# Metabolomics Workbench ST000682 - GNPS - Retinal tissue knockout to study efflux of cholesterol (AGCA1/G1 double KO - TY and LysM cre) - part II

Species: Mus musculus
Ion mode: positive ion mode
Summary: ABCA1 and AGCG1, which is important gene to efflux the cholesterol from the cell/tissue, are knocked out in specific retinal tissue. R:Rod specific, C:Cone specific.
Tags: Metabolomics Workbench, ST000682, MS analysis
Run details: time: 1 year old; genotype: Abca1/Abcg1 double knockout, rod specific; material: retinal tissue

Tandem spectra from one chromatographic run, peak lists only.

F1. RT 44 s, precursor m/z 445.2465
59.0636/41, 135.0789/13, 136.0857/7, 283.1450/5
415.2131/17, 418.2178/100, 435.1752/13, 435.2510/15
445.2437/65

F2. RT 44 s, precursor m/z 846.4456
119.0867/14, 135.0814/5, 281.1399/16, 295.1195/4
397.2032/4, 415.2130/100, 432.2394/51, 846.4447/34

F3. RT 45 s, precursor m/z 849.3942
119.0866/13, 135.0814/5, 281.1389/13, 415.2134/100
416.2165/35, 417.2186/34, 418.2206/17, 432.2403/16
433.2419/18, 434.2445/17, 435.1775/8, 435.2477/9
437.1944/17

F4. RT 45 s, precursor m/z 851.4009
435.8085/4, 437.1942/100, 438.0703/5, 438.4009/8
438.7228/6, 438.8801/6, 851.3986/57

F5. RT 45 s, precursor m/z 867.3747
437.1951/15, 453.1679/100, 867.3735/20

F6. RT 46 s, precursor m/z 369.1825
83.0506/22, 141.0548/7, 150.0286/4, 151.1446/4
171.1058/5, 175.0191/14, 175.1431/6, 183.1044/12
217.1942/8, 227.0541/4, 235.2080/5, 253.2207/8
257.0546/22, 271.1521/9, 271.1793/11, 271.2289/22
313.1193/100, 369.1867/83

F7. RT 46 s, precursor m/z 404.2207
175.0150/16, 275.0679/5, 313.1199/8, 331.1308/60
369.1826/6, 387.1934/100, 404.2192/6

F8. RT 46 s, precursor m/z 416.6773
119.0859/100, 120.0891/65, 133.0646/4, 135.0804/14
136.0831/8, 175.0150/20, 275.0674/10, 331.1318/65
387.1938/78

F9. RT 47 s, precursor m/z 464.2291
165.0296/6, 297.1252/5, 331.1328/16, 353.1895/10
387.1932/29, 391.1371/8, 416.2138/63, 439.3278/8
447.2072/100, 456.1724/18, 456.2861/12, 456.3544/14
464.2296/8

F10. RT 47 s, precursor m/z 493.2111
165.0303/9, 297.1266/5, 331.1292/14, 353.1852/13
387.1930/19, 391.1095/4, 391.1478/5, 395.1035/6
416.2139/34, 439.3255/8, 447.2067/100, 451.1671/15
456.1742/10, 456.2804/7, 456.3548/9, 493.2129/9

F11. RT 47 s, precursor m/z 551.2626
59.0625/11, 165.0307/5, 331.1317/18, 353.1871/13
387.1951/20, 391.1375/6, 395.1015/10, 416.2140/34
433.1578/5, 447.2060/100, 451.1668/22, 456.1791/5
456.3517/8, 493.2127/20, 551.2662/61

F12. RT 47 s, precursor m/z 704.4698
290.2688/100, 331.1302/9, 353.1890/7, 387.1960/11
395.1037/5, 415.2125/8, 416.2161/18, 447.2055/51
451.1649/17, 456.1747/6, 456.3540/6, 493.2142/12
551.2661/51
